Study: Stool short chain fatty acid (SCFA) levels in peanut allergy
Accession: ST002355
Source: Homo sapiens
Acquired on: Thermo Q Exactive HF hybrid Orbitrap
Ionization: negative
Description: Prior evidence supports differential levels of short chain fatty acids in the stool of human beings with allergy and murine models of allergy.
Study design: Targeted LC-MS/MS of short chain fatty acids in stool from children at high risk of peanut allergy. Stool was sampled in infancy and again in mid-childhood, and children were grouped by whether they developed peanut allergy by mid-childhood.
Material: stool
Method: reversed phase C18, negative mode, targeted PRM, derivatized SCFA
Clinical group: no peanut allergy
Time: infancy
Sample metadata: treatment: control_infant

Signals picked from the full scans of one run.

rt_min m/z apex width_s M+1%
10.62 468.993 1.1e4 15 -
10.62 317.003 8.8e3 9 -
10.62 397.051 8.2e3 3 -
10.62 249.000 7.7e3 3 -
10.62 167.054 7.1e3 2 -
10.62 361.013 7.0e3 4 -
10.62 242.989 6.2e3 2 -
10.62 267.909 7.3e3 13 -
10.62 229.901 6.2e3 4 -
10.62 272.899 5.9e3 2 -
10.63 237.015 8.8e3 17 -
10.63 159.981 8.4e3 6 -
10.63 398.990 8.1e3 7 -
10.63 293.180 7.5e3 5 -
10.63 485.025 7.0e3 6 -
10.63 261.001 6.0e3 2 -
10.64 395.190 1.2e4 5 -
10.64 251.031 9.1e3 8 -
10.64 235.864 7.9e3 4 -
10.64 302.899 7.1e3 2 -
10.64 463.039 6.7e3 4 -
10.64 198.922 9.6e3 35 -
10.64 166.926 7.9e3 5 -
10.64 219.845 7.1e3 5 -
10.64 262.995 1.1e4 24 -
10.64 187.888 7.9e3 21 -
10.64 242.176 6.7e3 2 -
10.65 247.020 7.7e3 8 -
10.65 216.993 7.3e3 4 -
10.65 221.903 6.9e3 3 -
10.65 261.189 2.3e4 3 -
10.65 304.915 8.0e3 2 -
10.65 229.874 7.3e3 2 -
10.66 322.887 7.5e3 2 -
10.66 322.998 6.1e3 2 -
10.66 275.115 1.7e4 3 -
10.66 465.055 7.2e3 4 -
10.66 323.034 6.8e3 4 -
10.67 321.121 1.2e4 2 -
10.67 458.990 7.3e3 3 -
